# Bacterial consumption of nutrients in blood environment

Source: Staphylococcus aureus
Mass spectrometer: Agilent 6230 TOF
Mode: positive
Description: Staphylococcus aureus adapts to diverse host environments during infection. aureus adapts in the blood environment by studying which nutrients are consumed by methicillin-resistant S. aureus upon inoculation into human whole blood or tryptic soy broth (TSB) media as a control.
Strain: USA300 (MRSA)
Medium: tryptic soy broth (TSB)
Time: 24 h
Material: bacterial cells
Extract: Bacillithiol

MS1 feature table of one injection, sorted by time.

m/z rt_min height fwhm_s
527.341 1.50 2.8e4 4
570.461 1.50 2.0e4 6
624.343 1.50 1.9e4 38
547.392 1.50 1.8e4 3
556.446 1.50 1.7e4 3
526.437 1.50 1.4e4 103
482.411 1.50 1.3e4 181
549.316 1.50 1.0e4 5
560.418 1.50 1.0e4 6
528.416 1.52 4.2e4 3
127.050 1.52 3.8e4 3
302.139 1.52 3.8e4 7
185.094 1.52 3.7e4 9
523.344 1.52 3.0e4 7
673.323 1.52 2.7e4 239
717.348 1.52 2.4e4 119
605.430 1.52 2.3e4 3
72.045 1.52 2.2e4 4
668.369 1.52 2.1e4 56
100.039 1.52 1.7e4 11
761.373 1.52 1.6e4 222
712.394 1.52 1.6e4 96
128.071 1.52 1.5e4 4
369.338 1.52 1.3e4 4
756.416 1.52 1.2e4 5
952.691 1.53 2.9e4 10
112.075 1.53 2.8e4 4
268.218 1.53 2.8e4 4
443.172 1.53 2.8e4 4
70.068 1.53 2.3e4 6
315.167 1.53 1.7e4 8
181.109 1.53 1.5e4 6
284.164 1.53 1.1e4 9
380.344 1.53 9.9e3 217
587.276 1.53 8.5e3 58
268.088 1.55 5.2e4 3
190.111 1.55 5.1e4 6
312.123 1.55 4.2e4 5
84.044 1.55 4.0e4 4
106.046 1.55 4.0e4 9
210.174 1.55 3.7e4 5
174.080 1.55 3.0e4 5
325.134 1.55 2.3e4 5
284.119 1.55 2.1e4 4
314.130 1.55 2.0e4 4
483.171 1.55 1.8e4 4
246.107 1.55 1.7e4 7
322.191 1.55 1.6e4 189
366.172 1.55 1.5e4 11
437.219 1.55 1.3e4 5
371.134 1.55 1.3e4 12
174.149 1.55 1.1e4 9
593.564 1.55 1.0e4 18
743.477 1.55 1.0e4 5
338.159 1.55 9.6e3 7
371.231 1.55 9.1e3 22
269.111 1.57 4.7e4 14
135.105 1.57 3.9e4 7
728.481 1.57 3.7e4 4
128.107 1.57 3.6e4 18
616.468 1.57 3.2e4 7
406.335 1.57 3.2e4 9
140.076 1.57 2.9e4 9
537.396 1.57 2.8e4 8
621.423 1.57 2.6e4 7
823.310 1.57 2.4e4 97
192.062 1.57 2.1e4 4
561.236 1.57 2.0e4 109
181.145 1.57 2.0e4 11
271.132 1.57 2.0e4 6
551.360 1.57 1.9e4 43
462.219 1.57 1.9e4 23
244.127 1.57 1.9e4 4
565.369 1.57 1.9e4 32
451.309 1.57 1.8e4 12
255.106 1.57 1.7e4 4
587.553 1.57 1.6e4 9
469.208 1.57 1.6e4 4
258.120 1.57 1.5e4 6
187.088 1.57 1.4e4 10
726.463 1.57 1.3e4 6
483.263 1.57 1.2e4 11
497.246 1.57 1.1e4 7
368.158 1.57 1.1e4 4
436.232 1.57 1.1e4 14
685.436 1.57 1.0e4 4
447.181 1.57 9.4e3 5
441.228 1.57 8.8e3 55
278.122 1.58 3.9e4 5
719.420 1.58 3.6e4 4
144.102 1.58 2.8e4 4
148.063 1.58 2.8e4 5
435.208 1.58 2.6e4 69
369.243 1.58 2.3e4 6
674.508 1.58 2.3e4 5
276.151 1.58 2.2e4 6
400.182 1.58 2.1e4 7
197.123 1.58 2.1e4 4
680.474 1.58 2.0e4 13
300.115 1.58 1.9e4 11
379.199 1.58 1.8e4 89
473.112 1.58 1.6e4 17
410.197 1.58 1.4e4 9
279.149 1.58 1.4e4 4
90.088 1.58 1.1e4 18
538.384 1.58 1.1e4 7
244.192 1.58 1.1e4 15
478.214 1.58 8.9e3 11
651.404 1.58 7.8e3 6
352.160 1.60 5.2e4 5
518.218 1.60 4.7e4 4
90.055 1.60 3.7e4 9
679.459 1.60 3.1e4 6
700.452 1.60 2.0e4 4
142.095 1.60 9.6e3 4
779.495 1.60 9.3e3 102
691.391 1.62 4.5e4 5
164.095 1.62 3.8e4 9
159.082 1.62 3.1e4 4
196.102 1.62 2.7e4 4
261.132 1.62 2.6e4 14
203.109 1.62 2.4e4 7
453.215 1.62 2.1e4 12
686.438 1.62 1.4e4 5
138.056 1.62 1.3e4 5
376.197 1.62 1.2e4 13
341.276 1.62 9.5e3 7
460.288 1.62 8.9e3 7
403.211 1.62 8.5e3 30
146.982 1.62 8.2e3 11
711.097 1.63 4.1e4 228
298.134 1.63 4.0e4 9
654.231 1.63 4.0e4 10
200.097 1.63 3.8e4 9
677.374 1.63 3.8e4 5
676.212 1.63 3.5e4 10
291.198 1.63 3.4e4 9
354.130 1.63 3.1e4 9
278.218 1.63 2.5e4 211
823.221 1.63 2.4e4 245
471.114 1.63 2.3e4 20
217.114 1.63 2.1e4 15
355.132 1.63 1.9e4 17
173.094 1.63 1.8e4 8
770.158 1.63 1.5e4 229
91.075 1.63 1.4e4 8
513.276 1.63 1.2e4 4
282.125 1.63 1.2e4 6
377.200 1.63 9.8e3 7
289.135 1.63 9.3e3 5
87.056 1.65 5.2e4 6
129.103 1.65 5.1e4 13
767.158 1.65 4.3e4 229
205.086 1.65 3.0e4 5
174.114 1.65 2.5e4 5
665.434 1.65 2.5e4 9
178.114 1.65 2.2e4 8
92.071 1.65 1.8e4 7
660.490 1.65 1.8e4 6
167.129 1.65 1.7e4 4
169.069 1.65 1.7e4 68
235.144 1.65 1.5e4 15
221.132 1.65 1.4e4 6
173.128 1.65 1.2e4 5
469.199 1.65 1.1e4 23
307.169 1.65 1.1e4 7
359.230 1.65 1.0e4 8
98.061 1.65 1.0e4 8
270.147 1.65 9.4e3 9
279.107 1.65 9.3e3 8
497.274 1.65 9.1e3 87
275.124 1.65 9.0e3 4
405.249 1.65 8.7e3 9
553.216 1.65 8.5e3 5
279.214 1.65 7.8e3 5
432.273 1.65 7.7e3 36
309.116 1.67 5.1e4 4
317.275 1.67 3.9e4 6
227.107 1.67 3.1e4 12
329.153 1.67 2.6e4 6
468.170 1.67 1.7e4 4
127.049 1.67 1.7e4 4
877.420 1.67 1.3e4 204
901.450 1.67 1.0e4 4
93.091 1.67 1.0e4 10
121.118 1.68 4.5e4 16
358.239 1.68 3.7e4 6
130.088 1.68 3.4e4 26
88.040 1.68 3.3e4 13
234.103 1.68 3.3e4 8
245.085 1.68 1.7e4 4
723.497 1.68 1.4e4 7
256.055 1.68 1.3e4 28
161.131 1.68 1.3e4 13
128.072 1.68 1.1e4 6
129.060 1.68 1.1e4 11
179.164 1.68 9.5e3 12
660.315 1.68 9.3e3 11
581.304 1.68 8.3e3 7
641.374 1.68 6.9e3 8
